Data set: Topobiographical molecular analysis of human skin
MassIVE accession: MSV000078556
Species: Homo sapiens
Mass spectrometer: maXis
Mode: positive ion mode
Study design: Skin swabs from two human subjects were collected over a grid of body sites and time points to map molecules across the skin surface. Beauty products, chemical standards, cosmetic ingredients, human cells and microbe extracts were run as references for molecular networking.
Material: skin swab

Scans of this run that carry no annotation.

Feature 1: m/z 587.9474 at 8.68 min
115.1111 (26), 117.0910 (38), 173.1519 (44), 231.1950 (34), 251.1655 (56), 277.2099 (24), 280.1790 (38), 551.4501 (26), 579.3968 (71), 579.8978 (100), 580.4009 (97), 582.9571 (68), 583.4458 (57), 583.9012 (28), 584.4052 (49), 584.9088 (39), 584.9581 (33), 586.4306 (36)

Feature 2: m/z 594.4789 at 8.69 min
115.1127 (12), 117.0901 (10), 173.1541 (27), 231.1908 (8), 568.9247 (11), 569.4373 (12), 582.9457 (32), 583.4527 (19), 583.9556 (16), 584.4529 (13), 590.8927 (22), 591.3868 (16), 591.4617 (90), 591.8938 (11), 591.9661 (100), 592.3984 (14), 592.4696 (55), 592.9637 (17)

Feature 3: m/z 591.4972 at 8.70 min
115.1089 (17), 117.0901 (15), 173.1516 (14), 227.2004 (68), 231.1926 (13), 281.1813 (18), 291.2172 (15), 569.4406 (19), 571.4014 (13), 579.9005 (14), 580.4024 (25), 582.9454 (32), 583.4504 (34), 587.9134 (34), 588.4107 (100), 588.9095 (77), 589.4095 (44), 589.8824 (27)

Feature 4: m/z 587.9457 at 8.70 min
115.1122 (77), 117.0981 (59), 173.1552 (100), 175.1350 (33), 180.1414 (32), 231.1967 (35), 247.0472 (53), 251.1690 (42), 280.1850 (60), 289.2378 (40), 579.4012 (95), 579.9034 (97), 580.9243 (33), 582.9518 (76), 583.4441 (77), 584.4092 (77), 584.9174 (38)

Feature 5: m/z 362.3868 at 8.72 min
105.0322 (43), 117.0908 (16), 135.1004 (7), 162.1290 (12), 163.0749 (100), 164.0789 (11), 192.9400 (11), 193.0837 (12), 208.0777 (14), 243.1007 (20), 326.8072 (14), 345.3339 (26), 347.2887 (12)

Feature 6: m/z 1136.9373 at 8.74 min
115.1102 (33), 117.0921 (58), 135.1060 (53), 173.1490 (40), 174.1536 (47), 231.1902 (100), 289.2358 (73), 291.2297 (53), 449.3430 (42), 524.3854 (49), 786.0505 (49), 914.6430 (42), 1088.0701 (42), 1119.8510 (58), 1123.1254 (42), 1134.8295 (36), 1135.2797 (33)

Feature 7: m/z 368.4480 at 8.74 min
165.0789 (31), 182.8925 (26), 190.9075 (25), 232.9896 (29), 243.1242 (26), 289.1401 (25), 327.0699 (26), 366.1416 (100)

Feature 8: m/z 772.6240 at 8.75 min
115.1110 (20), 117.0902 (31), 173.1525 (100), 174.1576 (22), 231.1941 (59), 233.1771 (38), 233.2021 (20), 234.1754 (19), 250.2066 (27), 261.7164 (20), 269.7174 (42), 272.1984 (23), 289.2380 (55), 298.7366 (24), 299.2393 (33), 328.2628 (26), 385.8051 (19), 443.8454 (19)

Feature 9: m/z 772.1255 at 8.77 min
115.1122 (57), 117.0920 (47), 173.1533 (100), 175.1343 (16), 231.1951 (75), 233.1729 (16), 234.1786 (16), 269.7213 (32), 289.2372 (32), 291.2173 (19), 298.7401 (16), 301.2228 (20), 327.7608 (27), 347.2837 (19), 356.7799 (16), 369.2633 (20), 385.8013 (16), 394.8105 (18)

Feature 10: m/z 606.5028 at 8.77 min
115.1099 (24), 116.1175 (20), 117.0890 (31), 125.0981 (21), 141.1126 (32), 173.1516 (54), 219.2008 (21), 231.1915 (50), 243.1770 (22), 337.1017 (22), 359.2499 (20), 365.1377 (42), 568.9324 (26), 597.9559 (81), 598.4551 (100), 598.9606 (31), 600.4250 (49), 604.4022 (27)

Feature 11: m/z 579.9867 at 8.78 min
115.1124 (14), 117.0912 (10), 159.1376 (7), 173.1533 (27), 214.1523 (7), 231.1939 (10), 233.1720 (12), 269.7182 (11), 311.2212 (7), 568.9345 (66), 569.4368 (52), 569.9389 (20), 571.4127 (34), 571.9156 (18), 572.4163 (8), 577.4462 (86), 577.9482 (100), 578.4515 (30)

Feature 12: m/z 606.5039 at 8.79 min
115.1116 (38), 117.0912 (31), 173.1528 (59), 175.1322 (46), 231.1965 (16), 269.7180 (26), 270.2216 (14), 272.1992 (15), 289.2360 (25), 291.2143 (16), 298.7400 (15), 597.9536 (100), 598.4560 (79), 598.9556 (79), 599.4581 (28), 600.4315 (36), 600.9256 (29), 601.4320 (19)

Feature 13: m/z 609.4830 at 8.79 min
115.1101 (18), 117.0904 (14), 173.1527 (24), 174.1603 (7), 231.1953 (11), 243.1767 (8), 269.7175 (8), 597.9536 (32), 598.4542 (33), 598.9503 (19), 599.9597 (8), 600.4301 (14), 600.9386 (11), 601.4387 (8), 606.4691 (100), 606.9702 (56), 607.4714 (48), 607.9697 (15)

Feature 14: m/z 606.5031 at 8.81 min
115.1100 (15), 117.0903 (17), 173.1533 (34), 175.1311 (11), 231.1947 (20), 233.1736 (16), 269.7189 (20), 289.2382 (8), 298.7414 (11), 301.2188 (11), 327.7580 (16), 328.2635 (8), 597.9544 (100), 598.4558 (71), 598.9577 (36), 599.4641 (8), 600.4330 (27), 600.9361 (15)

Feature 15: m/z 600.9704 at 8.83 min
115.1109 (33), 117.0908 (23), 173.1528 (74), 175.1308 (18), 185.1320 (13), 214.1559 (22), 231.1945 (34), 233.1737 (21), 241.2005 (18), 243.1768 (24), 269.7199 (27), 270.2216 (13), 298.7396 (23), 301.2172 (24), 328.2655 (12), 597.9546 (75), 598.4561 (100), 598.9594 (47)

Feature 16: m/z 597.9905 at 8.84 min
115.1116 (27), 117.0910 (21), 173.1534 (100), 175.1325 (21), 214.1547 (11), 231.1952 (39), 233.1749 (31), 241.2001 (11), 269.7190 (36), 270.2206 (13), 272.1985 (12), 289.2388 (15), 298.7391 (29), 327.7623 (17), 347.2778 (11), 356.7864 (10), 385.8045 (11), 405.3213 (10)

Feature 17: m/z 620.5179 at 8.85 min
115.1119 (32), 173.1522 (24), 174.1589 (12), 214.1498 (12), 231.1912 (11), 243.9558 (11), 577.4420 (12), 597.9569 (14), 608.9172 (22), 609.4185 (13), 611.9789 (62), 612.9573 (18), 616.9324 (25), 617.4370 (68), 617.9309 (100), 618.4398 (33), 618.9050 (13), 618.9377 (14)

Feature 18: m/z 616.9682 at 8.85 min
107.0918 (34), 117.0894 (39), 173.1512 (81), 176.1349 (29), 231.1959 (55), 251.1619 (32), 285.1648 (27), 405.3178 (32), 511.2387 (31), 597.1328 (30), 608.4228 (100), 608.9177 (50), 611.9693 (40), 612.9175 (44), 613.4332 (45), 613.9128 (36), 613.9465 (44), 613.9763 (96)

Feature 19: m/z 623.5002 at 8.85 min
173.1516 (18), 231.1969 (10), 327.7643 (9), 337.1072 (6), 356.7824 (6), 597.9563 (9), 598.4595 (7), 611.9753 (12), 612.4703 (14), 619.4436 (6), 619.9163 (10), 620.4095 (10), 620.4836 (100), 620.5999 (6), 620.9155 (9), 620.9850 (69), 621.4845 (28), 621.9860 (17)

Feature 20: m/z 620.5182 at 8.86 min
115.1138 (29), 117.0907 (27), 160.1480 (10), 173.1529 (24), 231.1941 (14), 312.7509 (16), 598.4583 (13), 608.9201 (30), 609.4257 (24), 609.9244 (20), 611.9711 (39), 612.4755 (16), 612.9813 (15), 616.9335 (56), 617.4305 (100), 617.9299 (57), 618.4379 (44), 618.9351 (18)

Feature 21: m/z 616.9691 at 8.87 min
115.1111 (49), 117.0890 (33), 173.1534 (47), 231.1948 (49), 251.1597 (25), 280.1832 (30), 309.7025 (25), 597.9575 (32), 608.4211 (56), 608.9183 (77), 609.4168 (63), 611.9700 (36), 612.4671 (37), 613.4258 (100), 613.9288 (27), 613.9725 (64), 614.4772 (40), 615.4467 (26)

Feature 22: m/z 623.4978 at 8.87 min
231.1942 (7), 289.2371 (6), 347.2798 (6), 597.9595 (9), 598.4573 (9), 599.4477 (8), 611.9677 (11), 612.4680 (18), 612.9659 (7), 613.4666 (10), 619.9113 (27), 620.4141 (12), 620.4848 (94), 620.9161 (21), 620.9847 (100), 621.4153 (7), 621.4867 (49), 621.9862 (21)

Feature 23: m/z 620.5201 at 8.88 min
115.1112 (17), 117.0908 (11), 173.1524 (20), 231.1947 (12), 251.1627 (16), 280.1831 (10), 301.2142 (12), 597.9508 (13), 608.9167 (24), 609.4160 (18), 611.9702 (44), 612.4703 (10), 612.9656 (12), 616.9324 (41), 617.4333 (100), 617.9382 (54), 618.4322 (34), 618.9220 (22)

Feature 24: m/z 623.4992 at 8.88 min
173.1538 (10), 175.1318 (5), 347.2756 (5), 405.3215 (5), 597.9438 (5), 598.4522 (10), 600.4359 (6), 611.9719 (5), 612.4635 (6), 612.9748 (6), 613.0214 (7), 619.9094 (10), 620.4164 (14), 620.4852 (93), 620.9102 (11), 620.9849 (100), 621.4866 (63), 621.9883 (23)

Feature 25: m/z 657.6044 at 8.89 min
95.0880 (12), 97.1014 (10), 109.1030 (7), 185.1391 (7), 247.0580 (6), 247.2646 (7), 287.9716 (6), 291.7253 (7), 339.2893 (100), 340.2911 (30), 357.2990 (14), 542.8702 (7), 603.5303 (41), 604.5389 (27), 606.5312 (7), 611.4201 (9), 611.9277 (17), 621.5414 (13)

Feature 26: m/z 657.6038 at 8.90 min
178.0901 (4), 249.2067 (4), 250.1467 (4), 339.2886 (100), 340.2916 (26), 357.2991 (9), 575.3558 (5), 603.5322 (36), 604.5359 (14), 605.5389 (8), 611.4250 (5), 611.9239 (12), 612.4164 (9), 612.9199 (5), 613.1887 (4), 621.5400 (13), 622.5471 (10), 639.5515 (9)

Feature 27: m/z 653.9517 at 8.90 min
249.1941 (9), 265.2509 (11), 337.1055 (26), 338.1039 (10), 339.2873 (100), 340.2909 (13), 357.2947 (9), 398.7227 (9), 447.9363 (10), 600.4384 (9), 603.5374 (65), 604.5377 (10), 611.4241 (32), 611.9246 (52), 612.4248 (14), 621.5359 (9), 628.3913 (14), 647.6542 (10)

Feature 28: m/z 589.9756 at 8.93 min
115.0749 (11), 115.1121 (35), 116.1142 (7), 117.0910 (20), 118.0948 (10), 173.1542 (100), 175.1320 (34), 231.1948 (28), 233.1753 (58), 234.1766 (6), 261.2021 (8), 289.2378 (9), 291.2164 (17), 292.2223 (10), 349.2581 (19), 407.2987 (13), 465.3376 (13), 588.0805 (5)

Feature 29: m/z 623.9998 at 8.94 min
173.1533 (17), 337.1107 (12), 570.3501 (10), 598.9652 (12), 611.9769 (9), 612.4879 (13), 620.4177 (12), 620.4819 (65), 620.7297 (9), 620.9189 (16), 620.9830 (100), 621.3441 (9), 621.4839 (66), 621.5621 (11), 621.9141 (9), 621.9860 (13), 622.4388 (16), 622.4980 (15)

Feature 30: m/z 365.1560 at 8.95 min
151.0914 (73), 226.9524 (92), 235.2041 (77), 243.0943 (100), 259.1752 (81)

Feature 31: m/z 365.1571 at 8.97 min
98.9608 (44), 105.0707 (49), 107.9673 (33), 151.1012 (60), 163.0803 (53), 164.0792 (47), 167.0415 (47), 192.9421 (47), 219.1745 (44), 243.1006 (100), 298.8601 (56), 312.2449 (47), 320.2777 (42), 363.2141 (42)

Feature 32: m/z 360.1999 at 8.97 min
105.0330 (34), 106.0396 (10), 163.0753 (100), 164.0807 (8), 165.0782 (6), 219.1215 (6), 262.9982 (5), 343.1445 (6), 343.2292 (6)

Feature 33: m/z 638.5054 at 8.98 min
115.1114 (21), 173.1558 (22), 185.1311 (8), 231.1933 (15), 233.1765 (14), 289.2347 (9), 291.2161 (8), 301.2144 (8), 337.1057 (8), 369.2560 (10), 626.9768 (19), 627.4818 (27), 627.9766 (13), 629.4440 (9), 635.4895 (99), 635.9900 (100), 636.4932 (78), 636.9901 (23)

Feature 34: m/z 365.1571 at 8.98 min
107.9669 (88), 147.1150 (92), 151.1012 (79), 179.0919 (92), 185.0472 (96), 241.1844 (79), 244.1083 (67), 295.0149 (100), 363.1685 (79)

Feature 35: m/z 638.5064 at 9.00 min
115.1121 (9), 117.0903 (10), 173.1544 (15), 231.1954 (16), 233.1776 (4), 269.7194 (7), 270.2192 (5), 328.2679 (3), 626.9784 (19), 627.4814 (17), 627.9774 (6), 628.4813 (4), 629.4501 (6), 629.9547 (6), 635.4896 (100), 635.9908 (98), 636.4933 (50), 636.9943 (15)

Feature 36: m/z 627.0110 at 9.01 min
115.1114 (70), 117.0907 (51), 173.1520 (100), 214.1511 (28), 231.1969 (68), 232.1967 (24), 233.1754 (49), 243.1738 (26), 269.7189 (59), 270.2175 (39), 289.2369 (33), 298.7407 (57), 299.2448 (26), 327.7590 (38), 328.2633 (41), 330.2427 (28), 625.1319 (34), 625.4637 (24)

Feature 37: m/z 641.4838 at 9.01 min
115.1102 (4), 117.0897 (3), 173.1537 (8), 185.1355 (3), 214.1563 (4), 231.1944 (4), 233.1754 (3), 243.1757 (4), 272.1969 (4), 601.4286 (4), 629.4547 (7), 629.9584 (7), 630.4537 (7), 637.9680 (79), 638.4688 (100), 638.9713 (62), 639.4738 (15), 639.9748 (5)

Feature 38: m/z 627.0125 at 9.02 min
115.1116 (65), 117.0906 (22), 173.1539 (100), 231.1962 (53), 232.2003 (14), 233.1734 (31), 243.1741 (27), 269.7190 (58), 270.2205 (31), 272.1988 (27), 289.2411 (14), 291.2227 (15), 298.7421 (24), 301.2194 (21), 327.7620 (32), 328.2575 (18), 347.2835 (27), 356.7766 (27)

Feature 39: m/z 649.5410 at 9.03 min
115.1147 (19), 117.0923 (38), 251.1659 (35), 280.1775 (20), 302.1604 (22), 311.0128 (18), 337.1043 (81), 338.1049 (23), 637.4420 (23), 637.9276 (41), 638.4407 (33), 640.9909 (34), 645.9539 (32), 646.4531 (100), 646.9504 (57), 647.4141 (25), 647.4702 (51), 647.9510 (31)

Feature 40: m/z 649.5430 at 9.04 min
107.9741 (14), 115.1132 (27), 121.1056 (15), 173.1518 (28), 214.1556 (14), 231.1985 (16), 232.2225 (14), 327.7463 (16), 337.1066 (59), 391.2393 (14), 400.3164 (14), 634.5984 (14), 640.9906 (31), 641.5038 (14), 645.9539 (42), 646.4515 (82), 646.9580 (100), 647.4678 (43)

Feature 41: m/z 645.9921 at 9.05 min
115.1116 (37), 173.1560 (100), 174.1576 (65), 280.6936 (37), 365.1317 (37), 405.2281 (37), 626.9750 (38), 627.4695 (37), 637.4439 (54), 637.9378 (54), 638.1121 (40), 638.4488 (50), 640.9872 (52), 641.5009 (82), 641.9403 (63), 642.4511 (84), 642.9378 (46), 643.4752 (54)

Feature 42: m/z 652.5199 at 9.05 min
117.0896 (11), 149.1354 (5), 173.1542 (11), 231.1913 (6), 309.2273 (6), 337.1038 (26), 512.8672 (5), 627.4752 (11), 640.9842 (12), 641.4989 (5), 648.9332 (13), 649.4396 (9), 649.5038 (100), 649.9219 (6), 650.0066 (87), 650.0889 (5), 650.5077 (65), 651.0095 (10)

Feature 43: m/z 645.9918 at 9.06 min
117.0908 (42), 173.1533 (80), 280.1832 (20), 283.7329 (20), 310.1999 (22), 338.7197 (24), 508.3970 (25), 617.4083 (21), 627.4745 (24), 637.3871 (27), 637.4409 (84), 637.9489 (76), 638.4359 (21), 640.9902 (32), 641.9504 (68), 642.4530 (100), 642.9527 (28), 643.4871 (33)

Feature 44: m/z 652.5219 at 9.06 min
115.1103 (11), 117.0913 (7), 173.1558 (8), 337.1061 (8), 338.1032 (5), 405.3241 (5), 626.9733 (5), 627.9747 (8), 629.4517 (5), 640.9896 (10), 648.9343 (13), 649.4366 (14), 649.5049 (92), 649.9423 (7), 650.0089 (100), 650.4379 (5), 650.5071 (49), 651.0106 (25)

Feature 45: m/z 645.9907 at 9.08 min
115.1091 (42), 117.0918 (36), 173.1548 (67), 174.1561 (22), 217.1824 (24), 231.1935 (31), 280.1843 (37), 309.2028 (23), 347.2820 (22), 637.4427 (96), 637.9460 (37), 640.9940 (46), 641.9462 (51), 642.4507 (100), 642.9551 (60), 643.0098 (24), 643.4602 (23), 643.4937 (22)

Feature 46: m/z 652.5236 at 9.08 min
115.1121 (7), 118.0965 (4), 173.1532 (10), 214.1556 (5), 231.1932 (5), 233.1759 (5), 289.2357 (5), 337.1071 (10), 626.9706 (8), 627.4837 (5), 640.9914 (8), 641.4918 (4), 648.9332 (14), 649.4349 (15), 649.5060 (86), 650.0069 (100), 650.5077 (50), 651.0110 (14)

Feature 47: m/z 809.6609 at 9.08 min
117.0906 (87), 141.1623 (33), 173.1556 (84), 175.1310 (46), 230.9367 (35), 231.1936 (32), 233.1726 (48), 242.2044 (38), 263.2432 (33), 350.2668 (32), 408.3036 (32), 640.4408 (100), 640.9412 (70), 647.4320 (35), 724.9212 (35), 736.5297 (33), 801.5798 (36), 807.4445 (41)

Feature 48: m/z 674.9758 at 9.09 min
201.1644 (11), 337.1072 (18), 365.1331 (21), 368.3624 (10), 507.7563 (10), 573.3978 (9), 629.4489 (10), 632.9847 (10), 640.4437 (100), 640.9494 (64), 641.4478 (33), 641.9527 (13), 642.4457 (10), 648.4340 (9), 649.4571 (9), 671.4953 (21), 672.5059 (11), 672.9930 (18)

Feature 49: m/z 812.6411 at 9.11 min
117.0917 (8), 173.1545 (22), 175.1297 (7), 231.1944 (6), 640.4385 (19), 640.9412 (11), 641.4431 (7), 641.9601 (7), 725.4164 (6), 801.1064 (7), 808.6081 (7), 809.4891 (7), 809.6122 (90), 810.1164 (100), 810.4163 (6), 810.5254 (8), 810.6179 (68), 811.1240 (32)

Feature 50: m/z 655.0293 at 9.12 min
115.1116 (9), 136.1177 (5), 159.1004 (5), 181.1483 (5), 330.2343 (5), 337.1038 (9), 338.1099 (5), 415.8017 (5), 626.9692 (9), 627.4782 (23), 629.4534 (9), 651.0181 (6), 651.5150 (11), 651.9822 (100), 652.3834 (6), 652.4852 (89), 652.9869 (50), 653.4861 (18)

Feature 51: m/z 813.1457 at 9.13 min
115.1090 (6), 117.0914 (17), 159.1380 (7), 173.1539 (41), 174.1563 (7), 175.1321 (7), 231.1945 (8), 429.2825 (9), 640.4432 (14), 801.0976 (7), 802.0846 (7), 803.1053 (6), 809.1144 (9), 809.6113 (62), 810.1158 (100), 810.6179 (74), 811.1176 (31), 811.6140 (18)

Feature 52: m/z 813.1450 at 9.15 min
115.0771 (6), 115.1102 (19), 116.1149 (5), 117.0899 (9), 173.1539 (29), 175.1315 (5), 231.1969 (10), 233.1752 (9), 640.4451 (5), 737.5043 (6), 809.6168 (100), 809.8692 (7), 809.9853 (5), 810.1176 (93), 810.6154 (79), 810.9319 (6), 811.1184 (35), 811.6170 (10)

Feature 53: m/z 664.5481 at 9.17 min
115.0761 (30), 115.1096 (27), 119.1054 (30), 173.1523 (51), 175.1302 (28), 199.1712 (37), 232.1921 (30), 234.1733 (28), 243.1705 (33), 270.2239 (28), 430.2810 (28), 525.8521 (31), 640.4340 (39), 655.9974 (100), 656.5026 (96), 657.8435 (43), 661.4683 (41), 662.5402 (41)

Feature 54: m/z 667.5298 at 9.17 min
115.1113 (16), 117.0937 (9), 173.1518 (27), 199.1687 (8), 231.1949 (14), 243.1746 (9), 311.2231 (9), 640.4422 (12), 641.4507 (8), 656.0016 (14), 656.5109 (19), 658.4778 (13), 664.5070 (100), 664.8008 (9), 665.0112 (83), 665.5142 (52), 665.9199 (11), 666.0134 (19)

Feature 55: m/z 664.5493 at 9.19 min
115.1126 (43), 117.0907 (38), 173.1534 (60), 175.1348 (19), 231.1965 (16), 233.1741 (28), 269.7175 (23), 291.2160 (17), 327.7592 (18), 330.7366 (18), 365.1289 (27), 429.2817 (15), 655.9984 (100), 656.5020 (65), 656.9997 (47), 658.4740 (32), 659.4674 (16), 662.4805 (20)

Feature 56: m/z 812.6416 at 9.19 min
115.1110 (12), 117.0908 (4), 173.1527 (13), 174.1542 (3), 175.1328 (5), 231.1943 (6), 232.1978 (3), 233.1744 (3), 269.7194 (3), 311.2153 (3), 427.3024 (3), 801.5934 (4), 809.1056 (3), 809.5209 (3), 809.6135 (100), 810.1170 (91), 810.6157 (78), 811.1211 (29)

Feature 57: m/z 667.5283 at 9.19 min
115.0744 (7), 115.1108 (6), 117.0888 (4), 118.0953 (4), 173.1514 (15), 231.1928 (10), 327.7635 (4), 351.2048 (4), 387.2697 (3), 655.9958 (15), 656.4993 (7), 656.9973 (7), 658.9785 (4), 664.3802 (3), 664.5099 (100), 665.0129 (97), 665.5117 (45), 666.0129 (16)

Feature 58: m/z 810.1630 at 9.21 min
115.0752 (14), 115.1117 (67), 116.1165 (15), 117.0892 (45), 159.1355 (10), 173.1541 (100), 174.1528 (14), 175.1323 (22), 231.1946 (33), 233.1752 (29), 289.2389 (15), 356.7783 (11), 369.2620 (13), 371.2372 (21), 387.2762 (12), 423.3272 (12), 801.6082 (17), 808.0510 (10)

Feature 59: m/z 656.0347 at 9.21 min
115.1102 (46), 117.0891 (25), 173.1525 (100), 175.1324 (35), 231.1959 (66), 233.1743 (34), 234.1775 (25), 241.1996 (25), 269.7222 (33), 270.2244 (27), 272.2033 (26), 291.2133 (31), 298.7460 (37), 307.7429 (20), 327.7613 (44), 407.3091 (23), 597.9583 (27), 653.4844 (27)

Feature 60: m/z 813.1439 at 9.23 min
115.0761 (2), 115.1125 (7), 117.0912 (6), 157.1204 (2), 173.1531 (14), 174.1551 (3), 175.1331 (4), 231.1968 (8), 233.1718 (3), 269.7196 (2), 291.2187 (3), 405.3214 (3), 429.2851 (3), 809.6173 (61), 810.1168 (100), 810.6182 (57), 811.1196 (28), 811.6178 (11)
